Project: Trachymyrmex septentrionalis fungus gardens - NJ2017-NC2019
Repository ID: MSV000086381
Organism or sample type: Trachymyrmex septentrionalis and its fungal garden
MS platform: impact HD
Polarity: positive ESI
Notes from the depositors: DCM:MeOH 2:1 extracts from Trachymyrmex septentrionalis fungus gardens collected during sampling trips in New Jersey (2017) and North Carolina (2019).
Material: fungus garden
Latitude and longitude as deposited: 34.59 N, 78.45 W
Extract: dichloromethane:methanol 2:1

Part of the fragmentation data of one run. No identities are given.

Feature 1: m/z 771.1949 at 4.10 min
145.0050	0.132
147.0212	0.438
148.0256	0.054
177.0348	1.000
178.0384	0.117
287.0424	0.277
288.0450	0.036
317.0556	0.074

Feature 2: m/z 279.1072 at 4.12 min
173.0300	0.076
201.0286	1.000
202.0328	0.069
219.0410	0.568
220.0432	0.088

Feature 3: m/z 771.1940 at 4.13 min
145.0060	0.130
147.0219	0.569
148.0244	0.061
177.0348	1.000
178.0383	0.134
287.0422	0.256
288.0481	0.033
317.0560	0.158
495.3058	0.122
496.3048	0.033

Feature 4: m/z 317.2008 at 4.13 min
121.0734	0.109
123.0901	0.074
131.0609	0.113
143.0637	0.067
147.0574	0.209
149.0718	0.103
157.0811	0.067
171.0954	0.088
177.0711	0.110
187.0566	0.163
211.1303	0.096
253.1824	0.095
272.0541	0.122
299.0454	0.187
300.0515	1.000
301.0535	0.142
315.0762	0.378
317.2034	0.078

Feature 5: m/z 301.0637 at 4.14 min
92.9688	0.094
95.0565	0.074
107.0586	0.082
109.0751	0.081
131.0592	0.082
145.0777	0.066
147.0211	0.370
147.0555	0.065
147.0958	0.063
157.0815	0.074
185.1148	0.092
237.0387	0.090
239.0184	0.153
239.1642	0.063
257.0296	0.172
281.0311	1.000
282.0379	0.117
299.0457	0.295

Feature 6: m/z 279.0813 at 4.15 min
93.0406	0.033
105.0422	0.031
109.0377	0.035
133.0765	0.036
141.0464	0.039
171.0179	0.037
173.0322	0.082
201.0285	1.000
202.0304	0.090
219.0411	0.782
220.0455	0.063
279.0813	0.820

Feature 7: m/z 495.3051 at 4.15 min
95.0572	0.046
107.0578	0.053
121.0743	0.043
131.0629	0.040
133.0744	0.050
135.0921	0.063
145.0786	0.077
147.0935	0.040
157.0792	0.061
185.1150	0.049
239.1601	0.041
283.1584	0.040
335.2483	0.113
437.2611	0.485
438.2671	0.110
439.2773	0.087
493.2863	0.060
495.3050	1.000

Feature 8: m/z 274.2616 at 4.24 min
70.0325	0.037
88.0456	0.098
89.0483	0.010
102.0630	0.047
106.0589	0.089
107.0578	0.017
131.0615	0.014
133.0779	0.013
230.2348	0.034
256.2494	0.199
257.2556	0.029
272.2295	0.010
274.2616	1.000

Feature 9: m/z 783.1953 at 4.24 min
119.0244	0.045
145.0050	0.045
147.0213	1.000
148.0251	0.111
177.0348	0.226
178.0377	0.034
287.0435	0.048
301.0595	0.137

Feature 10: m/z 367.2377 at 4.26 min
93.0425	0.072
95.0550	0.062
107.0574	0.107
121.0755	0.125
123.0903	0.077
129.0420	0.060
133.0769	0.145
138.0713	0.057
147.0945	0.108
158.0797	0.055
161.1103	0.055
173.1100	0.089
189.1055	0.062
207.1232	0.065
329.1596	0.057
365.2228	0.155
367.2383	1.000

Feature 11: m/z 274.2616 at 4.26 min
70.0311	0.010
88.0455	0.141
102.0632	0.039
106.0583	0.101
119.0597	0.019
128.0368	0.012
131.0616	0.010
135.0918	0.018
147.0554	0.011
202.0080	0.011
212.2189	0.022
227.1297	0.012
230.2325	0.045
256.2492	0.179
257.2530	0.021
274.2614	1.000

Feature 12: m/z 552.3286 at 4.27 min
104.0789	0.045
124.9743	0.040
184.0538	1.000
185.0571	0.072
401.0972	0.090
427.0770	0.067
521.0839	0.052
535.1006	0.044
